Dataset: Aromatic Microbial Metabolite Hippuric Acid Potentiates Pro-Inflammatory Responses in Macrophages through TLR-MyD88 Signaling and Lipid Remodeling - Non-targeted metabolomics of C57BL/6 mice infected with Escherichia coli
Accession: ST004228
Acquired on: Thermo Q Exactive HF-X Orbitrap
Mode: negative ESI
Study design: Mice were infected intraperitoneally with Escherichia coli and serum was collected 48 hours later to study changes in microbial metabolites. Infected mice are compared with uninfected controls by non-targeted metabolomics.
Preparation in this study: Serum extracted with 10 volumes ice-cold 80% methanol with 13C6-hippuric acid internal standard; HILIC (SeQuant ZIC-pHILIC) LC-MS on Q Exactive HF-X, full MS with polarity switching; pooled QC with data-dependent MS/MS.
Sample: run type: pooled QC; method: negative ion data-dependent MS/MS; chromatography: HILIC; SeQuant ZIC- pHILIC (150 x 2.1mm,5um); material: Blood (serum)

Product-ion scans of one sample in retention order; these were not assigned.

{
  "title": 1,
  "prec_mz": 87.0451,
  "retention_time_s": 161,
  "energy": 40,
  "ions": [[87.0452, 999], [62.1417, 24]]
}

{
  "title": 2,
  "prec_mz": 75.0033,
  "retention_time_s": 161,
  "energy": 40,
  "ions": [[61.7794, 935], [55.3109, 899], [50.9127, 999], [50.1142, 969]]
}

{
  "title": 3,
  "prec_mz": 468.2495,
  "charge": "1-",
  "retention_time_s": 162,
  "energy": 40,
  "ions": [[451.2461, 63], [269.2123, 105], [255.2334, 370], [195.0058, 67], [181.0277, 50], [180.0196, 157], [163.0172, 40], [152.9958, 98], [125.0009, 323], [111.9567, 151], [110.9847, 43], [96.9697, 148], [78.9591, 999]]
}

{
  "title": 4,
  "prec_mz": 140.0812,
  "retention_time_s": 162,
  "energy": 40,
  "ions": [[140.0815, 999], [132.7591, 544], [113.9346, 767], [102.4476, 524], [81.1200, 486], [55.9597, 471], [52.2108, 530], [50.5566, 467]]
}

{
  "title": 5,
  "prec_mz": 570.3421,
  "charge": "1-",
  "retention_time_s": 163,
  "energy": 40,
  "ions": [[423.2528, 318], [409.2361, 445], [354.1882, 230], [304.2623, 344], [269.2497, 510], [152.9963, 999], [117.0976, 249], [111.0448, 238], [78.9590, 943]]
}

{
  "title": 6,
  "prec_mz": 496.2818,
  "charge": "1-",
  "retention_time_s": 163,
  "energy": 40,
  "ions": [[432.1882, 71], [409.4467, 64], [392.2556, 60], [304.2630, 70], [297.2451, 140], [283.2625, 286], [257.2395, 779], [256.2366, 592], [255.2334, 620], [180.0191, 135], [152.9961, 164], [125.0007, 204], [111.9567, 115], [96.9697, 155], [78.9590, 999]]
}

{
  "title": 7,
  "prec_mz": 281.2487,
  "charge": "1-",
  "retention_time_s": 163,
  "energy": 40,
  "ions": [[281.2487, 999], [70.3111, 12]]
}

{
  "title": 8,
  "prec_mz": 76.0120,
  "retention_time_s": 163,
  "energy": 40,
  "ions": [[76.0120, 999], [61.5322, 187]]
}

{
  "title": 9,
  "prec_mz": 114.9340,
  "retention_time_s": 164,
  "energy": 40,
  "ions": [[114.9341, 999], [97.9314, 277], [81.9373, 18], [62.9973, 24]]
}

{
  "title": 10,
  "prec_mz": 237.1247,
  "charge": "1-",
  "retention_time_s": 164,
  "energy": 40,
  "ions": [[223.0285, 999], [194.1387, 299], [194.1197, 321], [125.0621, 137], [124.0076, 228], [79.9573, 143], [78.9593, 318]]
}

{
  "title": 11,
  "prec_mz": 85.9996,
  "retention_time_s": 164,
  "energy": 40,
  "ions": [[85.9996, 999], [79.5073, 20], [74.4610, 21], [53.7345, 23]]
}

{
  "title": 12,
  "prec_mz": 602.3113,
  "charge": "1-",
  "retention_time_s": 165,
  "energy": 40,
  "ions": [[503.0830, 228], [304.2531, 240], [152.9960, 205], [130.0344, 203], [78.9589, 999], [73.9672, 211]]
}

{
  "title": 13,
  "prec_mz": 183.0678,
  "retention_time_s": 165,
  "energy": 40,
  "ions": [[183.0670, 759], [150.9889, 253], [140.0815, 107], [139.1124, 52], [139.0773, 999], [96.9602, 224]]
}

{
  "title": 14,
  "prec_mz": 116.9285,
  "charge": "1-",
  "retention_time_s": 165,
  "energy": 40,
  "ions": [[100.9259, 999]]
}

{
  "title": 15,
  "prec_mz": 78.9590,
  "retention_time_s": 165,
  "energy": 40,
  "ions": [[78.9591, 999], [71.2322, 16], [59.2644, 16], [53.9179, 20], [52.2688, 20], [51.4308, 20]]
}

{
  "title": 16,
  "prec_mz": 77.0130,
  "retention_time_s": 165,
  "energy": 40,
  "ions": [[77.0130, 761], [59.9850, 497], [59.9671, 999]]
}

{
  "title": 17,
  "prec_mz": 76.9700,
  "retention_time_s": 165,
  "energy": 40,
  "ions": [[76.9701, 999], [61.9641, 7], [59.9851, 13], [59.9671, 27]]
}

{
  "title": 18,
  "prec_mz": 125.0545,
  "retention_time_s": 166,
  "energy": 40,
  "ions": [[125.0540, 999], [115.0255, 210], [104.8622, 202], [78.9588, 746]]
}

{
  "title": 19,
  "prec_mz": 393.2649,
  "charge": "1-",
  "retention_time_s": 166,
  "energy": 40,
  "ions": [[393.2647, 999], [348.1265, 10], [304.2690, 10], [211.1703, 51], [152.9957, 21], [126.9658, 9], [78.9591, 58]]
}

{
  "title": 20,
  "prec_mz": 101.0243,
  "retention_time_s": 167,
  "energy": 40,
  "ions": [[101.0609, 731], [101.0244, 97], [100.9336, 999], [100.9266, 152], [99.9257, 235]]
}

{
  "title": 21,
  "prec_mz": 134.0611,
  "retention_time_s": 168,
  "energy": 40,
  "ions": [[134.0612, 999], [80.9651, 964], [71.0125, 164]]
}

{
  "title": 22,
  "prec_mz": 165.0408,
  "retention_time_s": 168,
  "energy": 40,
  "ions": [[165.0412, 199], [149.0096, 999], [147.0452, 46], [121.0295, 42], [91.0221, 44], [74.9908, 91]]
}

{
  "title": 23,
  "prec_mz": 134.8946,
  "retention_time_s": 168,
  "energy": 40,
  "ions": [[134.8947, 999], [106.1125, 7], [99.9260, 54], [93.0344, 14], [79.9572, 12]]
}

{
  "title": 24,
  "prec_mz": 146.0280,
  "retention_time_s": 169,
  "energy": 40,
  "ions": [[146.0251, 999], [88.0126, 373], [87.9921, 344]]
}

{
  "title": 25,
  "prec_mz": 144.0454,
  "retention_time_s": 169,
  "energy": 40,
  "ions": [[144.0456, 999], [129.3473, 50], [100.0766, 59], [87.5317, 65], [87.3925, 52], [84.5507, 60], [74.0248, 635]]
}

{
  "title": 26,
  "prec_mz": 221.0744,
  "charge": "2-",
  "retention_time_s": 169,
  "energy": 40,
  "ions": [[267.1248, 190], [224.1380, 52], [223.1342, 999], [179.1441, 537], [177.1287, 41], [117.0194, 69], [115.0036, 40], [113.0242, 196], [99.0089, 176], [95.0136, 81], [89.0245, 48], [87.0089, 96], [85.0295, 360], [75.0088, 129], [72.9930, 46], [71.0139, 217], [59.0136, 390]]
}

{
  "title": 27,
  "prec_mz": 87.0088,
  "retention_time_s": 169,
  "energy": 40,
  "ions": [[87.0452, 999], [87.0087, 329]]
}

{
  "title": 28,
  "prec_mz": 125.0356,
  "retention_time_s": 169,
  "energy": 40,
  "ions": [[125.0356, 999], [97.6278, 77], [81.0346, 315], [69.3507, 72], [51.2321, 58]]
}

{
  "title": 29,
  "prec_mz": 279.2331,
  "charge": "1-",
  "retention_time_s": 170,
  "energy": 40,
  "ions": [[279.2332, 999], [200.0022, 36], [126.9642, 7], [120.0453, 29], [96.9600, 12], [80.9650, 27], [62.0528, 6], [59.0133, 7]]
}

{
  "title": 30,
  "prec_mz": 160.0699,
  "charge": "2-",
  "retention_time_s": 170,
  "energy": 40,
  "ions": [[96.9697, 84], [78.9590, 999]]
}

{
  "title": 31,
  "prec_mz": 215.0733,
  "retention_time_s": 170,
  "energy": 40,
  "ions": [[215.0732, 999], [133.0489, 181], [129.0364, 612], [82.9610, 279], [81.9612, 74], [81.9532, 500], [79.9574, 65]]
}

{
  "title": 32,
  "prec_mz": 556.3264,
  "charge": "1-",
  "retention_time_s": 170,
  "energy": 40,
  "ions": [[435.2533, 204], [409.2377, 945], [349.3792, 150], [328.0916, 172], [255.2337, 912], [180.0192, 303], [160.0027, 140], [152.9956, 643], [144.0850, 141], [125.0009, 258], [97.0463, 149], [78.9590, 999], [78.0743, 173], [62.9124, 150]]
}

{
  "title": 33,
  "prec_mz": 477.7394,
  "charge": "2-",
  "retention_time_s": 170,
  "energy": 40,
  "ions": [[477.7392, 999], [469.2239, 182], [323.1613, 214], [319.1520, 251], [281.2488, 869], [280.2372, 840], [279.2331, 227], [209.0927, 239], [170.0574, 340], [169.0979, 622], [153.0306, 183], [152.9963, 209], [130.0872, 766], [127.0510, 463], [116.0505, 229], [98.0248, 181], [96.0091, 271], [78.9591, 283]]
}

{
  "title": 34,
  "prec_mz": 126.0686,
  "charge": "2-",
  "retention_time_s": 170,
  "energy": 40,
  "ions": [[246.5586, 889], [180.7522, 787], [163.2659, 855], [91.2232, 901], [79.2473, 906], [69.8940, 999], [52.8982, 802]]
}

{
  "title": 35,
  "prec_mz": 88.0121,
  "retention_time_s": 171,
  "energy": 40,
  "ions": [[88.0120, 999], [51.9125, 73]]
}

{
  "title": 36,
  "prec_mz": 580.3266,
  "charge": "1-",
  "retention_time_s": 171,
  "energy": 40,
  "ions": [[460.2583, 189], [459.2495, 427], [433.2382, 845], [365.7752, 171], [279.2313, 838], [161.1751, 165], [152.9960, 913], [125.0009, 211], [106.9863, 150], [101.1016, 144], [96.9696, 171], [78.9591, 999]]
}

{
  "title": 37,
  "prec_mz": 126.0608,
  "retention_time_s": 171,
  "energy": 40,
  "ions": [[126.0612, 999], [78.8366, 281], [56.5266, 310]]
}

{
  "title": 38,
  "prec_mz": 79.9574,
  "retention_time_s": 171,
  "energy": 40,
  "ions": [[79.9574, 999], [60.3625, 10], [50.5623, 14]]
}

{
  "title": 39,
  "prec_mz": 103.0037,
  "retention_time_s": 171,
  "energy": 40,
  "ions": [[82.2261, 96], [80.7890, 94], [58.6262, 76], [57.0345, 999]]
}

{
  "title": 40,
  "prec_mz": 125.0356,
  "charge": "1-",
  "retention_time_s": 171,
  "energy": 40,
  "ions": [[97.0618, 781], [81.2222, 781], [75.7225, 999], [61.5753, 767], [51.4240, 717]]
}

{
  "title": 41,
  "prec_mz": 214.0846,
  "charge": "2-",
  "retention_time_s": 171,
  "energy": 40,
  "ions": [[134.0500, 40], [132.0455, 453], [92.0500, 40], [82.9692, 86], [82.9610, 679], [81.9612, 149], [81.9532, 999], [80.9652, 71], [79.9574, 137]]
}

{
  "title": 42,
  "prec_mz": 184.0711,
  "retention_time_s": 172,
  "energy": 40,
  "ions": [[184.0712, 885], [140.0813, 999], [138.0655, 48], [83.0599, 67]]
}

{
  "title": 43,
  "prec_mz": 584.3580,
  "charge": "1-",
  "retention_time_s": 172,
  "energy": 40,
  "ions": [[558.7433, 166], [463.2831, 354], [437.2674, 576], [417.2274, 170], [304.2683, 386], [304.2348, 184], [283.2647, 958], [243.2196, 189], [225.9289, 669], [180.0197, 238], [152.9955, 871], [151.1438, 145], [125.0006, 292], [78.9589, 999], [69.0952, 165]]
}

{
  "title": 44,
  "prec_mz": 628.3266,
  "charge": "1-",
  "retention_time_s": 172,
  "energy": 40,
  "ions": [[507.2492, 126], [481.2362, 479], [341.8790, 111], [327.2324, 106], [304.2521, 198], [225.9929, 109], [225.9599, 86], [225.9304, 229], [152.9959, 701], [96.9695, 99], [88.8735, 98], [78.9591, 999]]
}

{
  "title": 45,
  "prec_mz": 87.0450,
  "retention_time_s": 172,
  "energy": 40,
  "ions": [[57.5788, 999], [55.5698, 853]]
}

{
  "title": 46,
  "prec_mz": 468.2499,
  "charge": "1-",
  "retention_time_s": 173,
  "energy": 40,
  "ions": [[451.2460, 91], [269.2119, 100], [255.2333, 436], [195.0060, 48], [180.0191, 141], [152.9960, 94], [138.9802, 49], [134.9668, 43], [125.0010, 346], [120.9700, 44], [111.9565, 149], [96.9695, 168], [78.9591, 999]]
}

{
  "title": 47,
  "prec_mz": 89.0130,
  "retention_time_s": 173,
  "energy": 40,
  "ions": [[89.0129, 999], [86.0914, 143]]
}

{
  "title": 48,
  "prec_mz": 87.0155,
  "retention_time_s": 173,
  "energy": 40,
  "ions": [[67.2066, 999]]
}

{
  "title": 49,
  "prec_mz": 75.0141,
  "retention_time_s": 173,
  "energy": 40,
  "ions": [[66.1218, 999]]
}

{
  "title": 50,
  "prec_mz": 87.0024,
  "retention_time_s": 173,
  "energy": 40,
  "ions": [[53.8193, 999]]
}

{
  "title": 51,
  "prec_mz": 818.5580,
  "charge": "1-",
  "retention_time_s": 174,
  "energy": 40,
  "ions": [[775.0816, 53], [741.5298, 87], [698.4884, 87], [697.4803, 147], [450.2629, 63], [419.2594, 116], [304.2636, 100], [304.2295, 53], [281.2524, 71], [279.2331, 999], [255.2329, 796], [216.1214, 56], [163.0169, 53], [153.9017, 59], [152.9957, 137], [125.0005, 252], [78.9590, 696], [59.9003, 46]]
}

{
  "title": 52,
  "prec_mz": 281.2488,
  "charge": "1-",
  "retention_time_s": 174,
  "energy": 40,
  "ions": [[281.2488, 999], [81.8917, 5]]
}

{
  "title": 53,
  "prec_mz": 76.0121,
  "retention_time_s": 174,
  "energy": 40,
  "ions": [[76.0122, 999], [64.5193, 156], [50.7237, 172]]
}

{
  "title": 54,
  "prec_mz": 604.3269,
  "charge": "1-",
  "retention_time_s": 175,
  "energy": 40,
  "ions": [[523.0745, 223], [483.2575, 254], [457.2350, 729], [353.0089, 202], [304.2463, 343], [303.2333, 639], [227.0216, 383], [214.8878, 170], [152.9957, 872], [122.0935, 172], [89.9866, 188], [78.9592, 999]]
}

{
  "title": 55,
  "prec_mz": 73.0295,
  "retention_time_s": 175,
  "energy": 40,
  "ions": [[73.0295, 999], [67.3255, 19], [59.3187, 17], [56.2321, 15], [55.2380, 19]]
}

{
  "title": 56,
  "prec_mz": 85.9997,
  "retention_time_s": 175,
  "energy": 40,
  "ions": [[85.9996, 999], [78.1125, 20], [72.8377, 19], [60.6162, 20], [57.2536, 18], [56.1168, 19]]
}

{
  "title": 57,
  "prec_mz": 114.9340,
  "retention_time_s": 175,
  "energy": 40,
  "ions": [[114.9341, 999], [97.9315, 308], [71.0503, 39]]
}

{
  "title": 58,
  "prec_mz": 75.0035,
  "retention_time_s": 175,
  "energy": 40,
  "ions": [[70.9820, 999]]
}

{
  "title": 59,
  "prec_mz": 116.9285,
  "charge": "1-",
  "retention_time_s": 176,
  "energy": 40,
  "ions": [[100.9259, 999]]
}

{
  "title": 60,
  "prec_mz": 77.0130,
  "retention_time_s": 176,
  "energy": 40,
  "ions": [[77.0130, 942], [59.9852, 972], [59.9672, 999]]
}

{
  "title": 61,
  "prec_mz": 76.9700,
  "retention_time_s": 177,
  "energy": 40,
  "ions": [[76.9701, 999], [59.9851, 27], [59.9673, 24]]
}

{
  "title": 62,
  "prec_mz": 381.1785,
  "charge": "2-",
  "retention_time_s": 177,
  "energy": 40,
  "ions": [[398.1700, 149], [381.1775, 732], [366.1719, 476], [163.0867, 206], [152.9963, 923], [145.5031, 126], [134.7888, 141], [129.2147, 130], [116.0714, 518], [112.9298, 138], [100.0299, 120], [88.4960, 122], [78.9591, 999], [71.0251, 163], [68.5222, 140]]
}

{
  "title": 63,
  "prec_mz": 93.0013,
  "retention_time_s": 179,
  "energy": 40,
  "ions": [[76.9876, 367], [74.9909, 558], [65.0396, 999]]
}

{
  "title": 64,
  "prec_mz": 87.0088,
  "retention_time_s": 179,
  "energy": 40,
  "ions": [[87.0086, 999], [61.3368, 201], [54.3351, 172], [52.4231, 165]]
}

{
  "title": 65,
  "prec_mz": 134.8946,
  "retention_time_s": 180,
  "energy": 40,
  "ions": [[134.8947, 999], [107.0501, 9], [99.9257, 46], [92.9574, 7], [90.9234, 9]]
}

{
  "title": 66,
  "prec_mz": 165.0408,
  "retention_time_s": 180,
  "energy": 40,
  "ions": [[165.0412, 179], [149.0095, 999], [147.0456, 46], [121.0295, 69], [91.0223, 42], [74.9908, 101]]
}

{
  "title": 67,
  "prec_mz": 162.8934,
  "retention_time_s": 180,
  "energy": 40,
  "ions": [[162.8936, 999], [147.8933, 10], [147.0814, 17], [145.8906, 63], [135.0452, 10], [133.0658, 54], [119.0502, 10], [116.9206, 29], [89.0430, 9], [78.9590, 39], [63.8929, 9], [52.9156, 6]]
}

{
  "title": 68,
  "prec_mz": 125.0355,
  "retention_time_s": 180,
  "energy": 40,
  "ions": [[125.0357, 999], [107.3915, 125], [96.6095, 115]]
}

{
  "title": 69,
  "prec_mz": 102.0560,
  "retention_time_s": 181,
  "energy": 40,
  "ions": [[102.0558, 999], [73.0293, 812], [58.9709, 274]]
}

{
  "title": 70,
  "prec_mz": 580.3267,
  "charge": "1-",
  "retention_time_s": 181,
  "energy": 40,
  "ions": [[459.2513, 242], [433.2378, 613], [395.1240, 170], [279.2321, 999], [235.2020, 179], [235.1690, 215], [152.9954, 915], [125.0020, 196], [78.9590, 862]]
}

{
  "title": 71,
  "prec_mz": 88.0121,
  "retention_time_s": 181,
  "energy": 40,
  "ions": [[88.0121, 999], [80.9420, 210], [75.0681, 165]]
}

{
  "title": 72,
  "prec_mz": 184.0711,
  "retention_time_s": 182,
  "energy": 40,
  "ions": [[184.0712, 838], [140.0813, 999], [138.0658, 48]]
}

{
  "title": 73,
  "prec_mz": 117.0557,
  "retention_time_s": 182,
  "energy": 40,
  "ions": [[99.9258, 999]]
}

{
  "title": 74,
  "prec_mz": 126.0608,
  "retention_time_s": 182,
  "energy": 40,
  "ions": [[126.0608, 999], [83.2975, 161], [83.0808, 174], [76.2276, 195], [62.7322, 170], [54.7537, 166]]
}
